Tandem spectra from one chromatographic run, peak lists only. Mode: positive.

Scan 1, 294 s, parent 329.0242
strong (>30%): 98.9843 174.9920
medium (5-30%): 105.0333 149.0219 149.0594 176.9890 193.0029 251.0016 252.9949 256.0692 285.2753 286.2829 295.1988 304.8990 327.1888
weak (<5%): 91.0536 93.0699 168.1423

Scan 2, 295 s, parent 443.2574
strong (>30%): 399.1686 400.1707
medium (5-30%): 114.1073 155.0905 166.0889 215.1422 257.1713 266.1727 355.1098 356.1092 374.2491 385.1625 387.2916 393.7112 413.1864 427.2071 441.1409 441.3422

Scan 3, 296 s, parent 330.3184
strong (>30%): 149.0591 294.2788 295.2822
medium (5-30%): 98.9833 107.0831 115.0379 133.1048 150.0631 174.9901 176.9913 243.2008 253.0068 264.0202 264.2673 277.2138 277.2533 312.2867 319.7430

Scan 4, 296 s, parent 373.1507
strong (>30%): 99.0455 116.0589 118.0474 123.0801 135.0441 183.0274 211.0229 229.0474 230.0537 272.0712 282.0466 283.0609 296.1897 300.0645 313.0486 338.2711 338.7526 358.1073

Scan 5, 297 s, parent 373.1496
strong (>30%): 127.1070 135.0408 181.0708 183.0246 214.0629 226.0613 229.0502 254.0627 267.0656 271.0587 282.0500 299.0626 312.1277 342.2488 343.0824 358.1009 369.1344 371.3281

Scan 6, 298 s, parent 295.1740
strong (>30%): 163.1476
medium (5-30%): 103.0765 105.0728 107.0853 119.0876 121.1029 123.0889 135.1133 147.0975 161.1250 163.1960 164.1545 181.1597 217.1239 239.2360 257.2453 275.2566 284.0333

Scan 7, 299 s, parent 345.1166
strong (>30%): 105.0337 121.0643 135.0443 163.0761 171.0998 185.0579 189.1140 201.0533 213.0534 231.0654 269.0402 283.0588 287.0551 288.0622 312.0620
medium (5-30%): 145.0628 244.0358 253.0500

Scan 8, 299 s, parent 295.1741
strong (>30%): 107.0850 163.1476 181.1581 257.2470
medium (5-30%): 121.1006 125.0968 135.1166 151.1113 163.0773 164.1561 177.1304 235.1332 262.2496 277.1814 277.2179 279.2322 280.2648 293.2117

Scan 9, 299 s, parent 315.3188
strong (>30%): 149.0582 254.2460 280.2635 298.2730 299.2768
medium (5-30%): 105.0346 138.1357 150.0613 191.1761 195.1328 227.2196 253.2963 255.2477 256.1075 263.2357 281.2042 283.1919 313.2597

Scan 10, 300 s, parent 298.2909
strong (>30%): 280.2633
medium (5-30%): 95.0865 111.0813 163.0747 250.2527 257.2469 262.2519 263.2573 281.2666
weak (<5%): 93.0700 103.0725 121.1041 125.0969 129.0544 239.1617 239.2389 240.1595 282.2759

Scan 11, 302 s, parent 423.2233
strong (>30%): 128.0614 133.0887 170.0219 175.1198 180.9825 200.1386 225.1087 245.1300 269.1653 273.2021 277.1432 281.2358 307.2644 324.2237 331.6945 341.2821 344.0534 385.3067

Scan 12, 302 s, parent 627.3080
strong (>30%): 195.0313 221.1353 227.0609 227.1308 234.1921 245.0724 249.0663 263.0786 285.1008 287.0806 381.1422 469.2467 625.3190
medium (5-30%): 208.0197 221.1028 274.0374 281.1125 331.0828

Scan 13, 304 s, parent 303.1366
strong (>30%): 109.0257 132.0951 141.1334 168.1630 179.0113 181.0841 187.1523 238.1333 240.2056 240.2346 241.2266 243.0972 263.1647 269.1847 285.2747 292.1692 301.1692 301.3131

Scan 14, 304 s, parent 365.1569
strong (>30%): 103.0543 105.0417 107.0851 113.0564 147.0541 149.0595 181.0467 201.1456 211.1252 212.0419 226.0672 234.0369 262.0757 274.1558 325.1693 349.2429 362.2847 363.2141

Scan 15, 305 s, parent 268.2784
strong (>30%): 91.0536 98.9821 109.0991 127.1495 131.0825 136.1172 136.9651 154.1017 211.1309 215.0226 215.1946 225.1833 230.1901 233.1901 238.2513 239.2535 250.2557 251.2027

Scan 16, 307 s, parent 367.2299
strong (>30%): 365.1346
medium (5-30%): 113.0458 135.1147 139.1130 183.1339 213.1521 234.1190 243.1025 247.1730 259.1454 328.1194 351.2170 365.2420 365.3108

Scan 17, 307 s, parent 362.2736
strong (>30%): 105.0341 129.0530 163.0746 199.1682 309.2079 327.2160
medium (5-30%): 97.0622 101.0602 111.0427 127.1114 135.0800 164.0841 181.1590 200.1722 232.0762 268.0312 328.2172 351.6658

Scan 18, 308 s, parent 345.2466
strong (>30%): 129.0537 163.0764 199.1698
medium (5-30%): 101.0593 105.0326 111.0443 147.0673 161.0872 163.1458 164.0794 181.1575 200.1791 241.2336 293.2474 309.2118 310.2086 327.2167 343.3736

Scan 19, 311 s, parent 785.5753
strong (>30%): 268.2639 371.3271
medium (5-30%): 269.2663 372.3307
weak (<5%): 211.2067 270.2699 373.3365

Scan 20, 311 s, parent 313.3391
strong (>30%): 268.2621 269.2678
medium (5-30%): 91.0555 105.0340 115.0565 117.0935 119.0811 125.0598 133.0863 149.0599 157.1249 165.1294 179.0884 219.1705 241.1741 246.1332 271.2678 279.2331

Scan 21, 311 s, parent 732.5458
strong (>30%): 316.3217 318.3004
medium (5-30%): 119.0842 120.1026 283.2809 300.2893 317.3266 319.3028 320.3097
weak (<5%): 102.0912 143.0839 177.0557 254.2761 262.2486 282.2805 301.2994 327.1658 437.1933

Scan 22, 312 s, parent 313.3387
strong (>30%): 149.0594 268.2629 295.2302
medium (5-30%): 102.0915 105.0343 107.0522 120.1031 127.0756 149.0231 153.0620 196.0587 199.0684 277.2082 278.2231 279.2289 294.2773 297.2650 311.2431

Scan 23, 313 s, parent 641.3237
strong (>30%): 125.0969 135.0823 191.0359 199.1704 209.0511 227.0580 229.0694 245.0696 246.0731 263.0821 273.1790 286.1111 437.2774 625.3075 638.3592 638.4360 639.2903 639.3351

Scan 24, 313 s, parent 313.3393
strong (>30%): 268.2628 311.2432
medium (5-30%): 105.0346 106.0393 120.1051 149.0602 150.0623 153.1186 156.1719 179.1098 206.9915 211.1194 219.2118 269.2629 278.2098 279.2235 294.2772 294.3107

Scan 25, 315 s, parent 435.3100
strong (>30%): 121.0387 125.0576 127.1114 135.0793 163.0792 197.0957 215.0518 217.0975 230.0303 264.7183 275.1476 383.2499 413.2153 415.1803 416.2220 417.2711 418.2729 433.2911

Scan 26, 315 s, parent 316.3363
strong (>30%): 105.0340 149.0596 163.0764 314.3333
medium (5-30%): 94.0738 105.0682 111.0801 126.0668 127.1204 133.0589 150.0661 159.0297 161.1478 171.1410 209.1165 227.0877 297.2513 298.3148

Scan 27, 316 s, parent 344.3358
strong (>30%): 308.2949
medium (5-30%): 105.0341 106.0684 163.0756 225.2192 242.2512 278.2831 296.2900 309.2973 326.3071 342.3756
weak (<5%): 94.0681 216.0472 226.0942 262.1111 279.2355 310.2966 326.1920

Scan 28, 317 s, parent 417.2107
strong (>30%): 119.0865 120.0889
medium (5-30%): 107.0850 111.0697 135.0826 156.1740 175.1225 181.1190 202.0755 209.1137 260.2250 281.1445 355.2356 379.1248 379.2195 403.1642 414.2957 415.2434

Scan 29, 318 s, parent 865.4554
strong (>30%): 155.0694 173.0806 217.1072
medium (5-30%): 119.0855 143.0853 145.0983 156.0755 221.1300 224.0899 318.2056 321.1097 425.9032 429.7481 445.7749 500.5897 565.8513 671.0380 733.0135

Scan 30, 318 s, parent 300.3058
strong (>30%): 282.2789
medium (5-30%): 93.0681 122.1028 135.1172 167.1463 201.1807 241.2207 243.0981 252.2709 253.1942 257.2510 258.2549 264.2683 275.2575 282.3340 283.2819
weak (<5%): 121.0994 137.1352

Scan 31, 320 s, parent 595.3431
strong (>30%): 133.0635 199.1689 209.1539 227.1306 234.1222 237.1557 239.0793 243.1947 250.1546 290.1711 308.1956 337.1200 368.1810 433.2004 435.7698 557.6097 559.3118 593.3194

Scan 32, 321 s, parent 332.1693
strong (>30%): 149.0598
medium (5-30%): 105.0329 106.0360 150.0628

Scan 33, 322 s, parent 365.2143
strong (>30%): 107.0844 115.0544 140.0561 190.1302 191.1129 203.0630 206.1258 211.0934 244.1101 278.1336 291.1880 311.1169 322.0293 323.2614 347.2206 347.2655 349.2318 363.2140

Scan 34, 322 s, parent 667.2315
strong (>30%): 353.0786
medium (5-30%): 155.0955 354.0798 355.0808
weak (<5%): 102.0677 106.0425 149.0580 199.1692 209.0561 209.1194 213.1696 250.2237 300.2909 349.7224 411.2439 542.8681 635.3453 656.7556

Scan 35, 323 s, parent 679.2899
strong (>30%): 337.1033 365.1354
medium (5-30%): 133.0864 135.1147 149.0599 227.1279 238.1364 300.2851 363.1750 365.1861 366.1368 367.1574 386.0406 392.2332 573.4192 663.4061 669.4048 677.4337

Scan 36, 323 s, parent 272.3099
strong (>30%): 270.3152
weak (<5%): 131.0825 158.1917 176.9769 212.1201 215.2005 217.1913 263.7423 270.2779

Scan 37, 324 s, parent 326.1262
strong (>30%): 105.0337 149.0595 267.2686 285.2791
medium (5-30%): 106.0381 109.0999 111.0780 111.1129 143.1030 149.0256 175.0120 268.3080 280.2164 280.2671 286.2787 298.2667 303.2871 308.2572

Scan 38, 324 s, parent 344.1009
strong (>30%): 105.0327 149.0594 342.0841 342.3362
medium (5-30%): 120.0992 150.0608 150.9837 163.0760 220.9919 230.9935 238.9951 265.0092 283.0265 285.0254
weak (<5%): 196.9813 212.9804 233.0009 287.0214

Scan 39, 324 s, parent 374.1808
strong (>30%): 149.0596
medium (5-30%): 105.0342 150.0636 255.2307 371.3263
weak (<5%): 115.0859 116.0717 136.1149 149.1057 151.0653 188.1015 256.2394 295.2665 315.1248 336.2724 337.0969 353.3099 372.3188

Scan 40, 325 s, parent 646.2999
strong (>30%): 149.0597 337.1051
medium (5-30%): 105.0335 150.0635 315.1226 316.1261
weak (<5%): 332.1479

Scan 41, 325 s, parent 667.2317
strong (>30%): 353.0768 354.0819
medium (5-30%): 149.0588 151.1104 167.1102 211.9754 221.1383 235.9113 243.1481 245.1369 337.1063 338.1042 351.1260 355.0763 359.8973 598.6716 621.2774 665.3782

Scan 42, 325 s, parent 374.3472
strong (>30%): 149.0594
medium (5-30%): 105.0330 150.0625 255.2310 256.2353
weak (<5%): 106.0385 323.2650 358.2923 372.2508 372.2945

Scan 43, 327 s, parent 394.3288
strong (>30%): 110.0710 156.0759
medium (5-30%): 111.0780 141.1098 149.0256 155.1054 157.0785 165.0962 181.1243 193.0610 203.1056 233.1952 278.1370 337.1043 348.3010 349.2965 372.7162 376.2956

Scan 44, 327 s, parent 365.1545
strong (>30%): 106.0349 109.0673 225.0909 243.1698 272.1318 315.2086 322.1436 323.1149 323.1668 331.2007 341.1279 343.1763 347.1099 347.2321 349.3062 357.7054 363.1500 363.2062

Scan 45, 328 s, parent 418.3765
strong (>30%): 156.1741 260.2215 276.2169 304.2455
medium (5-30%): 118.0863 119.0917 120.0999 157.1770 187.1914 188.1648 216.1974 244.2247 258.2501 261.2294 277.2231 288.2514 372.3441 416.3422

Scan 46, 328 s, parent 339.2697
strong (>30%): 337.1039
medium (5-30%): 203.1793 230.0937 337.2397
weak (<5%): 95.0405 95.9731 107.0872 121.1227 141.9624 145.0982 159.9638 182.9914 212.0842 213.0942 253.1126 259.1775 289.1831 337.0495

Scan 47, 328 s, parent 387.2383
strong (>30%): 191.1065 237.1485
medium (5-30%): 107.0480 116.0653 117.0705 131.0454 135.0786 145.0650 145.1051 147.0816 158.0717 173.0945 174.0970 192.1108 238.1526 341.1301 371.2426 385.3460

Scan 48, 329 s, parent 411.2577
strong (>30%): 409.1979
medium (5-30%): 127.9557 139.9832 140.9847 157.1076 165.1295 173.1260 176.1501 201.9766 282.1869 295.2153 296.2239 343.0584 366.1779 375.2076 375.2637 406.1757 409.2668

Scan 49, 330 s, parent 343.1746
strong (>30%): 105.0333 163.0752
medium (5-30%): 97.0258 99.0831 111.9641 123.0779 155.1055 185.1250 209.1568 216.0853 217.1621 224.1017 243.1017 282.2816 293.2204 301.2133 323.2293 341.3635

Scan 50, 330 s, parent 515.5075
strong (>30%): 258.2425
medium (5-30%): 240.2313 258.2794 259.2457
weak (<5%): 133.0836 140.0749 146.0938 149.0960 151.0737 213.1871 215.1977 241.2149 247.1450 259.2793 354.1160 357.2243 433.7881 508.7718

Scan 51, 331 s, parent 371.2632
strong (>30%): 125.0940 127.1102 128.1122 149.0608 171.1015 189.1116 255.2333 268.2647 356.2142 369.3615
medium (5-30%): 109.0652 121.0964 138.9571 156.0950 157.1200 158.1084 188.1479 217.1503

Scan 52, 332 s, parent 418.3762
strong (>30%): 156.1747 260.2215 276.2159
medium (5-30%): 100.0730 102.0897 118.0857 119.0924 186.1844 187.1931 188.1622 216.1975 233.2346 261.2247 277.2209 315.1932 344.3501 372.3465 373.3475

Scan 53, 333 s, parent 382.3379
strong (>30%): 365.2888
medium (5-30%): 105.0711 133.0847 151.0940 171.1729 177.1132 178.1180 215.1995 221.1305 239.1500 270.0728 366.2919 374.7224
weak (<5%): 107.0872 295.1537 321.2627 365.6719 380.2436

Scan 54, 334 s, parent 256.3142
strong (>30%): 88.9638 101.0879 102.0617 125.0954 135.1170 145.1197 153.0915 159.1325 163.0731 163.1147 183.1742 186.0538 208.1516 240.2326 240.2647

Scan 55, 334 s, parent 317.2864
strong (>30%): 149.0594 155.1424 245.2249 253.2537 263.2351 281.2464 297.2928
medium (5-30%): 105.0328 109.1011 123.1173 150.0619 151.1094 165.1279 235.2398 246.2344 279.2321 282.2452 299.2536

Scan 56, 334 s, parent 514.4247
strong (>30%): 497.3679 498.3747
medium (5-30%): 133.0841 171.1734 177.1103 215.2009 259.2277 265.1669 283.1696 309.1932 314.2210 353.2191 371.2246 372.2347 388.1099 389.2249 409.3147 499.3716

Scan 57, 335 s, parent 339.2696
strong (>30%): 337.1075
medium (5-30%): 102.0919 109.0963 117.0957 133.0864 155.0782 155.1393 159.0122 167.0819 177.0748 179.1045 200.1695 220.0840 259.2447 300.1754 306.2407 317.1776 337.2271

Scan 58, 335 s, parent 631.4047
strong (>30%): 227.1273 255.1595 415.2324 425.2522 443.2625 444.2687 595.3477 596.3474 613.3617
medium (5-30%): 107.0852 125.0951 133.0862 177.1137 228.1274 397.2218 416.2367 426.2609 614.3549

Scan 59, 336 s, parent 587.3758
strong (>30%): 227.1308 397.2273 399.2362 400.2397 415.2348 569.3310 570.3320
medium (5-30%): 125.0965 133.0873 215.1975 221.1381 228.1287 259.2326 381.2281 398.2234 551.3260 552.3279 585.4206

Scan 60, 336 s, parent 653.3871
strong (>30%): 651.4297
medium (5-30%): 97.0708 123.1198 203.1112 228.1346 268.1452 337.1067 337.2393 338.1060 339.2430 416.2423 417.2367 445.2691 568.8485 615.3717 620.3360 637.3580 650.7701

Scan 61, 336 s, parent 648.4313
strong (>30%): 646.4749
medium (5-30%): 107.0855 133.0843 177.1129 215.1992 227.1261 309.1881 337.1038 415.2351 425.2559 426.2496 443.2644 595.3483 613.3588 614.3549 629.4467 630.4413 631.3788

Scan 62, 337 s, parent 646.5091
strong (>30%): 125.0937 127.1487 133.0866 171.1733 177.1142 221.1402 227.1291 227.2052 259.2278 265.1657 293.2119 337.1047 397.2425 425.2533 443.2634 613.3545 629.4487 630.4546

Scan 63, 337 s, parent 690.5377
strong (>30%): 97.0649 117.0913 133.0863 141.0932 151.0908 177.1129 185.1032 227.1988 251.1491 263.1485 279.0926 337.1041 503.3268 542.3447 654.0782 673.4717 674.4713 688.4245

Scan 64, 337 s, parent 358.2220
strong (>30%): 191.1065
medium (5-30%): 105.0327 107.0479 135.0795 148.1119 161.0963 162.1006 163.0745 192.1097 282.2790
weak (<5%): 137.0862 177.1160 224.2087 226.1001 235.1636 311.2605 341.2893 355.3103

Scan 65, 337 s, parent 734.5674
strong (>30%): 95.0521 117.0918 217.1268 227.1296 227.1997 233.1807 265.1648 291.2252 407.2981 457.2863 509.9696 585.7534 622.2982 715.5179 717.5092 718.5018 732.0293 732.5542

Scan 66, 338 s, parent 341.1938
strong (>30%): 191.1067 325.1422
medium (5-30%): 105.0331 105.0690 107.0480 117.0710 131.0848 133.0658 135.0807 145.0651 161.0968 163.0765 164.0774 173.0956 174.0969 192.1093 199.0711 317.1783

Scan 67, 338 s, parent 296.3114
strong (>30%): 257.2482
medium (5-30%): 109.0672 117.0920 121.1078 141.1617 203.0007 203.8684 229.9881 239.2288 253.1475 254.1608 258.2498 266.2861 275.2556 277.1828 278.2790 279.1524 279.1889

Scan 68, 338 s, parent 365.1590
strong (>30%): 363.1567
weak (<5%): 95.0912 136.0755 137.1071 139.0016 183.0828 233.1782 243.0982 271.0963 277.0703 312.1276 313.2350 316.1269 323.2239 337.1732 345.7000 362.2128 362.3718

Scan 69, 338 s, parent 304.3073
strong (>30%): 212.2346
medium (5-30%): 91.0542 112.0818 149.0911 171.1175 185.1140 213.2404 238.9962 240.2026 241.1989 264.1525 270.1413 282.1032 285.3046 302.3051

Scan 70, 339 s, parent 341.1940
strong (>30%): 163.0755 191.1061
medium (5-30%): 105.0327 105.0723 114.0904 133.0634 135.0787 136.0801 161.0941 164.0755 173.0936 192.1096 281.1558 299.1726 305.2534 325.1446 327.1335 339.2499

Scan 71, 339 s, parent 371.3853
strong (>30%): 282.2789 368.3522 369.3553
medium (5-30%): 137.1304 191.1816 203.1878 208.2148 209.1281 268.2652 283.2834 284.2796 308.2823 309.2996 315.1945 321.1986 351.2538 353.2579 354.3115

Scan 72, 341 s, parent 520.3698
strong (>30%): 104.1076 124.9997 157.1216 163.0743 184.0727
medium (5-30%): 98.9822 105.0351 141.0909 160.1298 199.1441 223.1280 267.0850 277.2160 323.1522 455.1506 502.3365 504.3374 518.4001

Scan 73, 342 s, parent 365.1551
strong (>30%): 97.1041 102.0899 120.1008 121.0374 123.1198 151.1128 193.0444 202.0868 212.1506 215.1393 225.1505 231.1309 243.0979 255.2206 307.2564 322.2613 328.2275 363.2558

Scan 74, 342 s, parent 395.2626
strong (>30%): 103.0705 133.0864 134.0906 141.1654 177.0897 327.1837 379.3043
medium (5-30%): 91.0499 145.0479 147.1240 149.0207 195.0939 224.1343 230.1147 236.1097 263.2325 303.1727 393.2227

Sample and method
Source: Homo sapiens
Mass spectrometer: maXis
Material: skin swab
Title: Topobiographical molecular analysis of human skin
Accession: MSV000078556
